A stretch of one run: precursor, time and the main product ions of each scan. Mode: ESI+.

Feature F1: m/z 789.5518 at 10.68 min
279.071: 9
297.084: 8
617.396: 4
677.422: 4
729.530: 9
730.533: 5
786.053: 3
786.588: 13
787.593: 7
789.552: 100

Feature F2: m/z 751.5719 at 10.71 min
389.295: 1
469.308: 3
470.308: 1
597.449: 1
630.544: 1
667.526: 1
694.541: 3
695.547: 1
749.562: 1
751.573: 100

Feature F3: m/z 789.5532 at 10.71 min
279.074: 14
297.085: 10
298.084: 3
617.401: 4
677.427: 5
729.532: 12
730.532: 4
786.591: 14
787.596: 8
789.554: 100

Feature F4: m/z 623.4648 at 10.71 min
367.217: 5
393.963: 3
455.983: 3
475.989: 3
477.983: 6
540.004: 17
558.014: 6
563.443: 6
564.448: 3
623.464: 100

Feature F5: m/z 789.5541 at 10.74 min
207.083: 4
279.072: 19
297.084: 10
617.403: 6
677.427: 6
729.527: 12
730.532: 7
786.590: 11
787.592: 9
789.553: 100

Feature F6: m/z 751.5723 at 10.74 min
347.211: 2
389.295: 2
630.544: 2
685.547: 3
694.545: 17
695.548: 6
696.548: 3
748.630: 2
749.592: 3
751.573: 100

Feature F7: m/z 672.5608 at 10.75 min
108.018: 17
334.302: 7
352.312: 100
353.314: 21
398.300: 4
416.311: 36
417.315: 10
669.541: 5

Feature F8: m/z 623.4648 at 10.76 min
331.943: 11
393.961: 19
413.972: 13
455.981: 18
475.989: 23
477.985: 38
540.005: 95
541.006: 13
558.014: 27
623.467: 100

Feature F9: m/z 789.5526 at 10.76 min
233.064: 6
279.072: 24
297.084: 17
353.150: 4
617.405: 4
729.527: 10
730.533: 6
786.591: 8
787.606: 6
789.553: 100

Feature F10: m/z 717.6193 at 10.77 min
108.018: 36
352.311: 100
353.315: 32
369.343: 17
416.314: 80
417.311: 23
418.320: 11
714.524: 42
715.025: 23
715.532: 22

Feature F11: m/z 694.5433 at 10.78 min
374.295: 15
375.299: 4
438.296: 34
439.297: 10
440.294: 3
630.544: 27
631.547: 11
632.547: 2
691.515: 2
694.543: 100

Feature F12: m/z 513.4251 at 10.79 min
97.074: 2
102.061: 2
124.992: 2
209.059: 2
255.234: 2
256.247: 10
257.245: 3
283.250: 7
510.577: 2
513.424: 100

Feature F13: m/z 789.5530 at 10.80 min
233.062: 8
251.077: 5
279.073: 42
297.082: 23
298.089: 5
353.148: 5
617.401: 5
729.532: 9
787.632: 5
789.552: 100

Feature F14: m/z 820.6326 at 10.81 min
348.135: 1
635.550: 1
753.551: 3
754.549: 1
759.529: 3
760.535: 2
761.542: 1
818.607: 3
818.701: 1
820.632: 100

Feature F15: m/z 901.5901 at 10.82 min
531.237: 12
563.262: 19
591.259: 100
592.264: 45
622.281: 11
623.287: 33
624.291: 18
869.562: 17
870.562: 10
901.593: 34

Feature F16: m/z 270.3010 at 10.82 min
100.081: 3
102.098: 5
184.186: 7
186.200: 31
187.209: 3
226.235: 6
227.241: 3
254.220: 2
270.301: 100

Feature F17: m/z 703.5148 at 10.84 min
286.129: 2
322.154: 2
461.246: 1
462.283: 2
479.259: 4
480.264: 1
591.386: 17
592.392: 5
593.392: 1
703.514: 100

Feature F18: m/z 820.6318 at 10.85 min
128.116: 2
181.026: 1
210.167: 2
613.555: 2
635.537: 2
759.528: 5
760.544: 2
818.608: 5
818.712: 1
820.631: 100

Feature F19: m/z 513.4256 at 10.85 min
123.087: 2
237.094: 2
256.248: 9
272.280: 2
274.263: 2
283.249: 7
311.280: 2
325.155: 2
511.234: 2
513.426: 100

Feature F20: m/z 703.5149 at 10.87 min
286.130: 1
322.155: 1
350.150: 1
461.247: 1
462.281: 1
479.258: 4
591.388: 17
592.392: 5
593.388: 1
703.514: 100

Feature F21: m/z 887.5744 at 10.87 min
531.237: 13
559.233: 7
591.259: 100
592.263: 40
593.265: 8
608.262: 13
609.270: 46
610.273: 19
869.564: 11
887.574: 24

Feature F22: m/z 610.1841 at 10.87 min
167.032: 15
221.066: 19
239.078: 38
281.038: 15
284.996: 45
299.049: 40
355.060: 100
356.061: 39
357.058: 22
607.470: 27

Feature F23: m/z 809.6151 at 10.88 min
147.092: 1
158.942: 1
369.339: 1
527.354: 1
806.625: 1
806.665: 1
806.711: 1
807.617: 1
807.691: 1
809.615: 100

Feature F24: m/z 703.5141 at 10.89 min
322.157: 1
434.284: 1
461.243: 1
462.282: 1
479.259: 5
591.387: 17
592.391: 6
593.395: 1
701.552: 1
703.514: 100

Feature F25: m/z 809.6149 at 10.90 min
95.052: 1
184.054: 1
527.355: 1
670.547: 1
767.568: 1
806.613: 1
806.698: 1
807.702: 1
809.615: 100

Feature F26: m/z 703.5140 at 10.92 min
83.053: 1
311.260: 2
479.259: 5
591.385: 17
592.393: 7
593.402: 1
700.576: 2
701.522: 5
701.576: 3
703.514: 100

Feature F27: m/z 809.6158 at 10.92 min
158.939: 1
224.181: 1
226.939: 1
527.349: 1
806.601: 1
806.638: 1
806.690: 2
807.616: 1
807.696: 1
809.616: 100

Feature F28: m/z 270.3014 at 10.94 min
102.095: 4
158.169: 2
184.186: 7
185.188: 2
186.201: 33
187.207: 3
226.235: 8
254.232: 3
268.246: 8
270.301: 100

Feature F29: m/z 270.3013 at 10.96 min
144.065: 2
158.169: 3
159.975: 2
184.187: 3
186.201: 32
226.233: 12
227.239: 2
268.250: 2
270.302: 100

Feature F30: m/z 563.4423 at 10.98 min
95.018: 8
133.074: 2
279.219: 2
307.191: 33
308.195: 6
310.302: 2
560.514: 7
561.358: 3
561.394: 3
563.441: 100

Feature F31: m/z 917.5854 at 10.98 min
552.271: 14
565.244: 15
579.261: 42
580.266: 21
607.255: 35
639.282: 81
640.285: 32
885.556: 54
886.561: 32
917.584: 100

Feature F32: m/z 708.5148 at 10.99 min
439.197: 17
495.263: 86
496.267: 25
551.327: 100
552.330: 38
607.390: 97
608.394: 41
609.397: 10
663.454: 75
664.456: 38

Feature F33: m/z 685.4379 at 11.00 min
685.438: 100

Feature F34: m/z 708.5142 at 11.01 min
439.197: 15
495.263: 80
496.266: 24
551.327: 100
552.330: 38
607.391: 93
608.394: 40
663.455: 73
664.460: 33
665.463: 8

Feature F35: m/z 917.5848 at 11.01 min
552.279: 16
565.243: 15
579.262: 50
580.265: 17
607.255: 26
639.283: 86
640.285: 48
885.557: 39
886.562: 30
917.586: 100

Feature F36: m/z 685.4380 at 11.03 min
685.438: 100

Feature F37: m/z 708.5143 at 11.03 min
439.199: 15
495.263: 83
496.266: 26
551.327: 99
552.331: 36
607.392: 100
608.394: 42
663.455: 80
664.458: 39
665.461: 10

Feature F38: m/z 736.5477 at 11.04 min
74.061: 100
416.310: 16
480.310: 30
481.314: 11
669.545: 40
670.548: 27
671.557: 9
672.559: 34
673.557: 13
736.555: 100

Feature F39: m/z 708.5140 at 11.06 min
439.199: 16
495.263: 83
496.266: 26
551.327: 100
552.331: 36
607.391: 91
608.395: 41
609.395: 8
663.454: 68
664.458: 31

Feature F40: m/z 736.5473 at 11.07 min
74.061: 9
416.306: 16
417.315: 8
480.307: 34
669.547: 58
670.549: 20
671.553: 9
672.556: 24
673.555: 11
736.554: 100

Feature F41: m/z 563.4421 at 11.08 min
95.017: 9
121.073: 2
145.075: 2
149.071: 5
161.072: 2
307.191: 33
308.196: 8
560.519: 14
561.523: 3
563.442: 100

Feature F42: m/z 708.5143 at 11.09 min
439.196: 16
495.263: 76
496.266: 20
551.327: 100
552.330: 44
607.391: 97
608.395: 40
663.455: 76
664.458: 28
665.459: 7

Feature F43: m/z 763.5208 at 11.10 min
101.040: 100
102.042: 9
102.096: 14
158.941: 8
161.109: 7
559.515: 12
563.437: 6
709.518: 8
760.646: 26
761.649: 15

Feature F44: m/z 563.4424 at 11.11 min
95.017: 11
107.055: 2
149.071: 6
161.073: 3
285.208: 2
307.191: 37
308.194: 9
560.519: 22
561.521: 6
563.441: 100

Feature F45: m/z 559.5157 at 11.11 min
95.017: 7
107.055: 1
121.072: 2
135.090: 2
149.072: 3
159.092: 1
161.072: 2
307.191: 20
308.196: 1
559.515: 100

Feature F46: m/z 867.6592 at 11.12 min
226.932: 1
329.144: 2
563.444: 3
564.453: 1
585.393: 1
591.249: 1
797.668: 1
865.610: 1
865.671: 1
867.658: 100

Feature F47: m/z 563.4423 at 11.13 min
95.017: 12
135.091: 2
145.076: 2
149.072: 7
161.072: 2
307.191: 32
308.195: 8
560.519: 45
561.522: 12
563.442: 100

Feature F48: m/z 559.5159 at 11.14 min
95.017: 3
121.073: 1
131.057: 1
145.076: 1
149.072: 2
161.072: 1
173.111: 1
285.208: 1
307.192: 9
559.516: 100

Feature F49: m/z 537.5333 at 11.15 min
281.281: 18
282.266: 100
283.268: 22
299.293: 16
300.297: 4

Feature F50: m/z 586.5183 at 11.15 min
281.284: 26
282.266: 100
283.269: 73
284.270: 11
299.291: 36
300.296: 33
328.247: 12
519.278: 10
538.539: 25
584.506: 20

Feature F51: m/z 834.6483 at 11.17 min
831.114: 1
831.618: 1
832.112: 1
834.648: 100

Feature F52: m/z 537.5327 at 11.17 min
281.281: 17
282.266: 100
283.269: 17
299.294: 23

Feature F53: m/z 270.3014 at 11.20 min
83.049: 2
102.100: 2
105.041: 2
184.186: 4
186.201: 33
187.205: 4
226.235: 7
256.246: 2
268.247: 4
270.301: 100

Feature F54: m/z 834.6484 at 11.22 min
496.326: 1
709.506: 1
831.115: 1
831.619: 2
832.111: 1
832.608: 1
832.732: 1
834.649: 100

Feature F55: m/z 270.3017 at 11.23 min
102.098: 3
148.060: 2
184.186: 2
186.201: 35
187.203: 7
204.041: 3
226.236: 17
228.239: 2
230.119: 2
270.301: 100

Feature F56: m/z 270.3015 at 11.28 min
102.097: 5
184.188: 2
186.201: 36
187.207: 4
204.043: 3
226.236: 14
227.241: 2
230.118: 2
254.231: 3
270.301: 100

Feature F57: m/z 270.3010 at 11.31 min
97.071: 3
102.098: 3
149.108: 2
158.169: 2
184.185: 3
186.201: 35
187.205: 3
226.235: 13
254.235: 2
270.302: 100

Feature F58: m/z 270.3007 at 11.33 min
97.069: 2
102.097: 6
184.186: 3
186.199: 34
187.206: 6
226.236: 11
227.238: 2
254.231: 3
268.250: 3
270.302: 100

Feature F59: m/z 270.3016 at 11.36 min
100.080: 3
142.132: 2
184.182: 6
186.201: 34
187.204: 5
204.043: 4
226.236: 20
227.239: 2
268.252: 2
270.301: 100

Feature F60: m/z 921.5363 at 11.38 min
625.221: 100
626.226: 44
627.220: 39
628.223: 13
642.227: 9
643.232: 36
644.232: 21
645.232: 17
903.525: 13
919.688: 11

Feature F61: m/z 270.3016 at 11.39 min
100.044: 2
102.095: 3
184.184: 3
186.200: 41
187.203: 7
226.236: 20
227.236: 3
254.229: 2
268.247: 4
270.301: 100

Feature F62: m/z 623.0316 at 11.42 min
393.960: 14
413.970: 15
415.964: 15
455.984: 20
475.988: 16
477.986: 31
540.003: 90
541.010: 16
558.015: 28
623.032: 100

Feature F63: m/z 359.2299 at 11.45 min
90.945: 8
95.053: 4
158.943: 4
224.010: 4
343.177: 4
357.195: 31
359.228: 100

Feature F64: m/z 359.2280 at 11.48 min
90.944: 5
158.940: 4
341.208: 4
357.154: 4
357.194: 42
359.229: 100

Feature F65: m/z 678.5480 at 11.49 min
331.253: 4
358.298: 14
422.300: 30
423.305: 7
614.548: 25
615.552: 15
675.589: 4
676.521: 4
676.588: 3
678.545: 100

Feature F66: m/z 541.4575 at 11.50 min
158.940: 7
264.253: 12
267.105: 6
282.264: 12
283.265: 6
295.137: 6
300.315: 9
538.629: 6
539.292: 5
541.455: 100

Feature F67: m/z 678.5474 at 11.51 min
331.253: 5
358.298: 15
359.300: 3
360.314: 3
422.299: 50
423.304: 11
614.549: 35
615.548: 12
616.551: 3
678.548: 100

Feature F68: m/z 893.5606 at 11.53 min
539.241: 100
540.245: 42
541.251: 10
615.259: 21
616.262: 9
893.559: 25

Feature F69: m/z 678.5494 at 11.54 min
136.047: 3
358.299: 14
359.306: 3
422.301: 39
423.304: 10
614.548: 27
615.554: 10
616.554: 3
675.597: 3
678.548: 100

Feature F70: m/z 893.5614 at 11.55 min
539.239: 100
540.242: 35
541.247: 7
583.230: 4
615.256: 18
616.257: 9
889.662: 5
893.559: 29

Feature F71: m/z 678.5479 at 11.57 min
358.300: 19
359.299: 5
360.318: 4
422.300: 38
423.302: 12
424.299: 3
614.550: 27
615.550: 13
616.562: 3
678.546: 100

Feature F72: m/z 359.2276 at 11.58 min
90.946: 7
187.017: 4
209.058: 4
231.126: 3
245.142: 4
313.185: 7
357.196: 13
359.231: 100

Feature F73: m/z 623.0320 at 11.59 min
269.927: 7
351.946: 7
393.962: 13
415.970: 9
455.982: 12
475.986: 15
477.982: 31
540.004: 87
558.011: 24
623.031: 100

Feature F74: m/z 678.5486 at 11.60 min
358.298: 13
360.316: 5
422.302: 42
423.308: 12
424.299: 3
614.548: 32
615.556: 13
675.556: 2
676.563: 2
678.548: 100

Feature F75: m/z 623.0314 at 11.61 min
331.944: 9
393.963: 20
413.974: 10
415.965: 10
475.988: 16
477.987: 41
540.004: 89
541.009: 12
558.014: 33
623.032: 100

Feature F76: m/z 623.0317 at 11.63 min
331.945: 13
393.961: 26
413.968: 10
415.969: 16
455.981: 13
475.989: 16
477.986: 31
540.005: 78
558.017: 34
623.029: 100

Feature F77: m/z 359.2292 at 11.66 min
90.942: 9
91.022: 6
147.089: 5
273.132: 5
300.312: 22
301.317: 9
309.213: 4
357.193: 36
359.227: 100

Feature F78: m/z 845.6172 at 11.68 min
207.077: 4
279.073: 8
297.085: 11
733.489: 4
785.591: 9
786.595: 4
841.695: 3
842.655: 10
843.653: 12
845.616: 100

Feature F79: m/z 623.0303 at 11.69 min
331.946: 11
351.950: 8
393.962: 19
413.970: 10
455.982: 17
475.990: 31
477.982: 32
540.002: 72
558.016: 29
623.032: 100

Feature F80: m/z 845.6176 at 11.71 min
279.072: 13
297.086: 8
673.465: 3
733.501: 6
785.598: 6
786.596: 4
841.647: 4
842.664: 9
843.663: 12
845.617: 100

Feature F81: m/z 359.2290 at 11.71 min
90.943: 10
112.047: 4
300.313: 12
301.316: 20
302.327: 7
315.182: 6
357.195: 26
359.231: 100

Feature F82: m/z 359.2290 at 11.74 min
69.033: 6
90.945: 4
231.123: 3
300.318: 17
301.320: 10
324.364: 3
357.193: 24
359.231: 100

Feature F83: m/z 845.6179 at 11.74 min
233.065: 5
279.072: 12
280.078: 6
297.084: 10
673.469: 6
733.483: 4
785.585: 7
842.653: 10
843.661: 8
845.618: 100

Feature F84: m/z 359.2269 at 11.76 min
155.061: 4
300.316: 8
301.318: 8
357.196: 16
359.230: 100

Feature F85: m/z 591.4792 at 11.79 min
95.017: 6
149.077: 13
307.191: 30
308.196: 5
335.244: 22
363.281: 5
588.548: 29
589.387: 9
589.555: 8
591.479: 100

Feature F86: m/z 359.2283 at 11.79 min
90.945: 7
226.930: 4
300.315: 7
301.308: 4
315.136: 4
357.191: 23
359.229: 100

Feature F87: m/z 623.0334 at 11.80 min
351.947: 10
393.963: 17
413.975: 12
455.984: 17
457.982: 10
475.988: 14
477.984: 29
540.003: 100
558.014: 33
623.033: 98

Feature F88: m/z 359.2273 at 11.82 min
90.944: 4
158.941: 6
187.017: 6
273.130: 3
300.304: 4
357.153: 4
357.195: 20
359.230: 100

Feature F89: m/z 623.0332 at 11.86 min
289.931: 9
393.964: 19
415.970: 9
455.982: 10
475.989: 11
477.984: 49
540.005: 86
558.021: 33
619.522: 10
623.029: 100

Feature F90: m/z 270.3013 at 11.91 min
100.082: 3
102.097: 5
114.097: 4
184.184: 3
186.200: 38
187.205: 4
226.236: 25
254.234: 6
268.252: 2
270.301: 100

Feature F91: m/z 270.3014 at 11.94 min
69.035: 2
81.038: 3
100.083: 2
184.187: 5
186.202: 36
187.206: 7
226.236: 11
227.235: 3
268.250: 3
270.301: 100

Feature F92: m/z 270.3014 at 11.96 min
71.050: 2
100.079: 4
170.172: 2
186.200: 26
187.206: 3
226.233: 16
227.241: 7
254.236: 3
268.244: 2
270.301: 100

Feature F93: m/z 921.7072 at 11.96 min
226.934: 3
537.230: 4
538.229: 2
613.248: 6
627.227: 2
645.268: 14
646.278: 5
918.589: 6
919.576: 5
921.706: 100

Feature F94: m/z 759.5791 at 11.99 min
161.108: 2
311.259: 2
383.362: 2
535.323: 4
536.326: 2
647.451: 11
648.458: 3
756.606: 2
757.604: 3
759.577: 100

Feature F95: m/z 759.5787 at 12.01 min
409.378: 1
423.195: 1
535.323: 2
536.326: 2
647.453: 13
648.455: 5
649.457: 2
756.611: 1
757.632: 3
759.579: 100

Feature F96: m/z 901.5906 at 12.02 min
559.233: 13
563.264: 28
591.260: 100
592.264: 42
622.277: 13
623.284: 61
624.287: 21
869.565: 20
870.566: 13
901.588: 39

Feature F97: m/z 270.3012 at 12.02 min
83.050: 2
97.069: 2
102.095: 2
184.186: 4
186.200: 34
226.235: 28
230.121: 2
254.234: 3
268.250: 4
270.301: 100

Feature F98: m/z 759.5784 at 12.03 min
83.051: 2
161.111: 2
255.194: 2
535.321: 4
536.319: 2
647.454: 12
648.454: 4
757.572: 3
757.624: 3
759.578: 100

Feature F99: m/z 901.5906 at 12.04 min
531.236: 10
563.265: 15
564.269: 11
591.260: 100
592.262: 46
622.282: 11
623.287: 49
624.291: 16
869.558: 12
901.590: 38

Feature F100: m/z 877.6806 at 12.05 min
594.276: 2
595.279: 1
745.618: 1
811.460: 3
812.458: 1
874.587: 4
874.702: 2
875.959: 1
877.680: 100

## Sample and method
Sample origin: Sarcophyton glaucum
Instrument: maXis
Genotype: clade F
Material: soft coral tissue, dried
Extract: dichloromethane-methanol (1:1)
Method: C18 reverse phase, ESI positive, maXis
Latitude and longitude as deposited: 7.31 N, 134.52 E
Study: Sarcophyton coral samples from Palau
